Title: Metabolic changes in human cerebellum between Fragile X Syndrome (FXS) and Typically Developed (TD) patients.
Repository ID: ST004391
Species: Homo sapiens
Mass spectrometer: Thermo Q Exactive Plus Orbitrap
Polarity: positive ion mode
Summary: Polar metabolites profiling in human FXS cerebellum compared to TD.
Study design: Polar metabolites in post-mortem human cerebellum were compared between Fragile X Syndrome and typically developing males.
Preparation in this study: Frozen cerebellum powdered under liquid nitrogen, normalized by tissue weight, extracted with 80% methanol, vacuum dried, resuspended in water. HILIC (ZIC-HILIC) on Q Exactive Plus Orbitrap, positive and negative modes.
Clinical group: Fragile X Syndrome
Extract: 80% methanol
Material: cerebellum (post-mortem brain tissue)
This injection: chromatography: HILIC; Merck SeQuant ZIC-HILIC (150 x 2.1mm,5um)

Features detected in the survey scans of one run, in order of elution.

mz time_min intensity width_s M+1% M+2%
289.162 9.53 7.6e4 12 - -
207.972 9.53 5.7e4 16 - -
327.009 9.53 5.4e4 12 - -
240.968 9.53 5.0e4 15 - -
338.965 9.53 4.6e4 7 - -
259.920 9.53 4.2e4 12 - -
305.027 9.55 8.6e4 10 - -
201.964 9.55 7.0e4 18 - -
279.999 9.55 6.8e4 15 - -
179.982 9.55 6.1e4 13 - -
120.966 9.55 4.8e4 15 - -
239.970 9.55 4.0e4 15 - -
238.963 9.55 3.9e4 18 - -
143.082 9.55 3.9e4 76 - -
205.035 9.55 3.7e4 13 - -
205.022 9.55 3.2e4 9 - -
380.095 9.55 3.0e4 18 - -
214.981 9.55 2.9e4 34 - -
353.207 9.55 2.8e4 56 - -
285.915 9.55 2.7e4 10 - -
220.004 9.55 2.6e4 12 - -
119.090 9.55 2.2e4 16 - -
338.898 9.55 2.0e4 10 - -
221.928 9.55 1.8e4 12 - -
271.227 9.55 1.6e4 12 - -
247.129 9.58 1.2e5 12 - -
261.155 9.58 4.8e4 10 - -
281.995 9.58 3.3e4 12 - -
353.114 9.58 3.0e4 7 - -
223.941 9.58 2.7e4 9 - -
223.946 9.58 2.6e4 12 - -
261.037 9.58 2.1e4 7 - -
140.107 9.62 2.9e4 83 - -
137.025 9.62 2.3e4 19 - -
75.102 9.62 1.6e4 6 - -
161.128 9.65 5.8e4 18 - -
577.413 9.65 3.1e4 98 - -
160.181 9.65 3.0e4 26 - -
206.083 9.65 2.2e4 7 - -
141.091 9.65 2.0e4 19 - -
